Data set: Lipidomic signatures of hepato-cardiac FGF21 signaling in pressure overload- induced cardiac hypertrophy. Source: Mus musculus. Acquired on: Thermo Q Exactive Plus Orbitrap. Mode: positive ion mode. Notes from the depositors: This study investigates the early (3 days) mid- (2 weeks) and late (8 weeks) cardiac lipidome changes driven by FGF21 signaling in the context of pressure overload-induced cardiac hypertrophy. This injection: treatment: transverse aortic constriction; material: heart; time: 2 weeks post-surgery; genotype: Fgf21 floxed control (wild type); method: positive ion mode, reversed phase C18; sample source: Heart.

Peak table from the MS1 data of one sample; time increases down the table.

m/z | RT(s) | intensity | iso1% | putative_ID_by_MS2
225.2087 | 31 | 3.5e6 | - |
211.1934 | 31 | 2.4e6 | - |
239.2245 | 31 | 1.8e6 | - |
243.1823 | 32 | 2.0e7 | 27 |
485.3573 | 32 | 1.6e7 | - |
221.1693 | 32 | 7.9e6 | - |
362.7578 | 32 | 7.5e6 | - |
384.7710 | 33 | 1.5e7 | 47 |
162.1121 | 33 | 8.9e6 | - | C7H16NO3+
202.1798 | 33 | 7.7e6 | - | 4-Hydroxy-1-(2-hydroxyethyl)-2,2,6,6-tetramethylpiperidine, C11H23NO2 [M+H]+
344.2268 | 33 | 3.2e6 | - | C14H34NO8+
388.2528 | 33 | 3.2e6 | - | C16H38NO9+
432.2793 | 33 | 2.1e6 | - |
204.1701 | 35 | 2.3e7 | 10 | C9H22N3O2+
316.2109 | 35 | 1.3e7 | - |
188.1754 | 35 | 8.1e6 | 10 | N1-Acetylspermidine, C9H21N3O [M+H]+
300.1987 | 35 | 7.2e6 | - |
526.3605 | 35 | 5.4e6 | 65 |
351.2422 | 35 | 2.7e6 | - |
272.1848 | 35 | 2.7e6 | - |
216.1702 | 35 | 2.2e6 | - | C10H22N3O2+
187.1438 | 35 | 2.1e6 | - | C9H19N2O2+
170.0659 | 37 | 9.2e6 | 6 |
151.0350 | 37 | 7.2e6 | 6 |
174.1597 | 37 | 2.9e6 | 9 | C8H20N3O+
251.1846 | 37 | 2.3e6 | - |
314.2317 | 37 | 2.0e6 | - | CAR 10:1, C17H31NO4 [M+H]+
316.2474 | 39 | 3.3e6 | - | CAR 10:0, C17H33NO4 [M+H]+
583.3769 | 41 | 5.1e6 | 70 |
342.2632 | 41 | 3.0e6 | - |
432.2503 | 45 | 3.5e6 | - |
368.2788 | 45 | 3.2e6 | - | CAR 14:2, C21H37NO4 [M+H]+
724.9660 | 45 | 2.6e6 | 92 |
483.6461 | 45 | 1.8e6 | 88 |
344.2789 | 47 | 6.0e6 | - |
346.3096 | 47 | 2.8e6 | 24 | C23H40NO+
388.3051 | 48 | 2.1e6 | - | CAR 14:0;O, C21H41NO5 [M+H]+
304.2992 | 49 | 1.3e7 | 22 |
370.2946 | 49 | 1.0e7 | 23 |
452.3213 | 49 | 1.8e6 | - |
396.3101 | 51 | 1.4e7 | 24 | CAR 16:2, C23H41NO4 [M+H]+
567.3638 | 51 | 2.9e6 | 32 |
414.3207 | 51 | 2.4e6 | 24 |
440.3362 | 53 | 5.6e6 | 26 | CAR 18:2;O, C25H45NO5 [M+H]+
422.3255 | 55 | 4.4e6 | 26 | CAR 18:3, C25H43NO4 [M+H]+
568.3391 | 56 | 4.0e7 | - | LPC 22:6, C30H50NO7P [M+H]+
372.3099 | 58 | 2.2e7 | 22 |
526.2915 | 58 | 1.4e7 | 29 | LPE 22:6, C27H44NO7P [M+H]+
279.1583 | 58 | 3.8e6 | - |
544.3389 | 60 | 9.8e6 | 30 | LPC 20:4, C28H50NO7P [M+H]+
416.3362 | 60 | 5.8e6 | - | CAR 16:0;O, C23H45NO5 [M+H]+
472.3413 | 60 | 2.3e6 | - | C29H46NO4+
494.3234 | 60 | 2.1e6 | 24 |
520.3391 | 62 | 6.9e7 | 29 | LPC 18:2, C26H50NO7P [M+H]+
398.3257 | 62 | 2.0e7 | 26 | C23H44NO4+
448.3412 | 62 | 5.4e6 | 27 | CAR 20:4, C27H45NO4 [M+H]+
678.4780 | 62 | 2.3e6 | - |
332.3304 | 64 | 8.5e7 | 25 | C23H42N [M]+
442.3519 | 64 | 5.8e6 | 29 | CAR 18:1;O, C25H47NO5 [M+H]+
634.4519 | 64 | 3.5e6 | 34 | Nonoxynol-9, C33H60O10 [M+NH4]+
424.3414 | 66 | 4.5e7 | 28 | C25H46NO4+
546.3992 | 66 | 4.9e6 | 32 |
590.4258 | 66 | 4.7e6 | 34 | C31H60NO9+
546.3551 | 66 | 2.6e6 | 30 |
502.3730 | 68 | 4.9e6 | 29 |
366.3359 | 68 | 2.6e6 | - |
458.3470 | 69 | 3.6e6 | 27 |
466.2923 | 71 | 5.1e6 | 24 | LPE 17:1, C22H44NO7P [M+H]+
414.3207 | 71 | 2.2e6 | 24 |
648.4315 | 71 | 2.2e6 | 36 | C33H62NO11+
604.4051 | 73 | 2.5e6 | 32 |
484.3786 | 73 | 2.1e6 | - |
560.3783 | 74 | 1.8e6 | 30 |
496.3390 | 76 | 4.6e8 | 27 |
360.3615 | 76 | 2.7e7 | 26 |
518.3206 | 76 | 7.6e6 | 24 |
530.3461 | 76 | 5.2e6 | 32 |
502.3135 | 76 | 4.7e6 | 30 | C29H44NO6+
485.2900 | 76 | 3.6e6 | - | C29H41O6+
544.3617 | 76 | 1.8e6 | - |
400.3412 | 78 | 6.7e7 | 25 | C23H46NO4+
522.3542 | 80 | 2.9e7 | 29 |
402.3564 | 80 | 5.5e6 | - |
454.2919 | 80 | 5.3e6 | 23 | LPE 16:0, C21H44NO7P [M+H]+
426.3572 | 82 | 5.1e7 | 27 | C25H48NO4+
360.3620 | 87 | 4.0e7 | 27 | C25H46N+
452.3730 | 87 | 5.2e6 | 28 | C27H50NO4+
682.3633 | 87 | 5.2e6 | 37 |
654.3322 | 87 | 4.6e6 | 35 |
724.4103 | 87 | 3.4e6 | 41 |
637.3053 | 87 | 2.8e6 | 35 |
738.4257 | 87 | 2.2e6 | 41 |
368.3514 | 87 | 2.1e6 | 26 |
696.3786 | 87 | 2.0e6 | 37 |
510.3552 | 90 | 5.2e6 | 26 |
524.3705 | 107 | 2.2e8 | 29 |
546.3515 | 107 | 6.7e6 | 29 |
1047.7333 | 107 | 2.2e6 | 56 |
582.4229 | 107 | 2.0e6 | 28 |
428.3727 | 109 | 1.9e7 | 27 |
430.3881 | 112 | 9.4e6 | 27 | C25H52NO4+
482.3236 | 113 | 8.1e6 | 25 |
454.3884 | 113 | 6.3e6 | 29 | CAR 20:1, C27H51NO4 [M+H]+
422.3992 | 119 | 2.2e6 | 30 | C27H52NO2+
388.3936 | 123 | 5.6e6 | 29 |
538.3863 | 129 | 2.9e6 | 29 |
440.4094 | 130 | 6.9e7 | 29 | C27H54NO3+
552.4024 | 156 | 3.7e6 | 30 |
381.2973 | 176 | 3.1e6 | 22 |
747.5929 | 176 | 2.7e6 | 44 |
391.2840 | 183 | 3.9e6 | 26 |
436.3420 | 183 | 2.0e6 | 29 |
468.4409 | 190 | 4.0e7 | 31 | C29H58NO3+
708.4156 | 194 | 1.5e7 | 42 |
722.4306 | 194 | 9.7e6 | 43 |
666.3685 | 194 | 7.4e6 | 39 |
621.3106 | 194 | 4.6e6 | 36 | C33H51O7P2+
680.3835 | 194 | 4.6e6 | 41 |
638.3372 | 194 | 3.7e6 | 35 |
679.3636 | 194 | 2.0e6 | 33 |
340.2841 | 199 | 4.9e6 | 43 |
679.5625 | 199 | 4.8e6 | 44 |
723.5885 | 202 | 1.3e7 | 47 |
362.2971 | 202 | 7.8e6 | 46 |
362.2969 | 213 | 3.3e6 | 47 |
723.5885 | 213 | 1.0e7 | 47 |
540.4255 | 217 | 1.2e7 | 35 | C31H58NO6+
481.8739 | 242 | 3.7e6 | 61 |
503.8869 | 247 | 7.2e6 | 65 |
1006.7664 | 247 | 2.6e6 | 62 |
354.2998 | 259 | 2.0e6 | 45 |
707.5938 | 259 | 1.9e6 | 46 |
503.8866 | 261 | 3.2e6 | 62 |
422.3987 | 264 | 2.4e7 | 30 |
554.4409 | 265 | 8.4e6 | 34 | C32H60NO6+
751.6193 | 266 | 5.0e6 | 48 |
376.3126 | 266 | 2.9e6 | 51 |
828.5522 | 268 | 1.0e7 | 52 | PC 40:9, C48H78NO8P [M+H]+
878.5676 | 283 | 1.1e7 | 57 | PC 44:12, C52H80NO8P [M+H]+
786.5064 | 283 | 8.0e6 | 48 |
754.5381 | 283 | 2.8e6 | 45 |
751.6195 | 285 | 3.3e6 | 48 |
804.5526 | 286 | 8.3e6 | 49 |
568.4570 | 291 | 4.8e6 | 36 | C33H62NO6+
778.5373 | 292 | 1.5e7 | 50 | PC 36:6, C44H76NO8P [M+H]+
780.5490 | 298 | 3.6e7 | 43 |
645.4762 | 298 | 3.0e6 | 78 |
701.5597 | 300 | 1.2e7 | 42 | SM 34:2;O2, C39H77N2O6P [M+H]+
854.5680 | 302 | 1.0e7 | 52 | PC 42:10, C50H80NO8P [M+H]+
816.5522 | 305 | 1.9e6 | 52 | C47H79NO8P+
804.5480 | 308 | 4.0e7 | 43 | C46H78NO8P [M+H]+
880.5838 | 309 | 4.1e6 | 56 |
599.5032 | 309 | 2.8e6 | 42 |
754.5376 | 312 | 2.9e6 | 43 |
853.5507 | 315 | 2.7e6 | - |
770.5119 | 317 | 2.4e6 | 45 |
902.5727 | 317 | 2.1e6 | 56 |
830.5629 | 318 | 1.5e9 | 49 |
184.0728 | 318 | 4.6e6 | 5 | C5H15NO4P+
625.5178 | 318 | 3.1e6 | 42 |
833.5570 | 318 | 2.3e6 | - |
762.5060 | 320 | 2.5e7 | 45 |
812.5221 | 320 | 3.8e6 | 50 |
575.5017 | 320 | 3.2e6 | 42 | C37H68O5 [M+H-H2O]+
852.5470 | 323 | 5.0e6 | - |
730.5381 | 324 | 1.9e7 | 43 |
888.6207 | 327 | 2.1e6 | 54 |
517.9016 | 328 | 2.6e6 | 70 |
689.5593 | 329 | 7.8e6 | 41 |
601.5183 | 329 | 2.7e6 | 42 |
792.5491 | 333 | 4.4e7 | 41 | C45H79NO8P+
788.5194 | 339 | 2.5e8 | 44 |
764.5583 | 339 | 4.2e6 | 47 |
806.5649 | 341 | 2.1e8 | 52 |
856.5829 | 341 | 1.4e7 | 62 | PC 42:9, C50H82NO8P [M+H]+
856.5646 | 341 | 1.9e6 | 57 |
756.5530 | 342 | 6.6e7 | 46 | PC 34:3, C42H78NO8P [M+H]+
780.5529 | 342 | 6.4e7 | 46 |
790.5731 | 342 | 3.1e6 | - |
738.5063 | 344 | 2.6e6 | 47 |
832.5818 | 347 | 3.4e7 | 50 |
575.5028 | 347 | 8.0e6 | 41 |
719.5697 | 347 | 5.1e6 | 43 |
764.5433 | 348 | 5.0e6 | 44 |
720.4963 | 348 | 2.0e6 | 43 |
818.5674 | 350 | 1.5e7 | 50 | C47H81NO8P+
814.5723 | 355 | 1.5e7 | 51 |
750.5065 | 355 | 2.5e6 | 51 |
782.5640 | 356 | 3.7e8 | 46 |
768.5542 | 357 | 7.1e6 | 47 |
804.5489 | 358 | 5.9e6 | 46 |
582.4719 | 360 | 2.2e6 | 42 | C34H64NO6+
764.5231 | 364 | 1.3e7 | 48 |
814.5374 | 364 | 3.9e6 | 51 |
738.5069 | 365 | 2.9e6 | 44 |
756.5535 | 371 | 3.5e7 | 45 |
790.5377 | 371 | 2.0e7 | 45 |
776.5230 | 371 | 1.2e7 | 46 |
816.5875 | 371 | 1.0e7 | 51 | PC O-40:8, C48H82NO7P [M+H]+
369.3504 | 371 | 4.1e6 | 28 | C27H45+
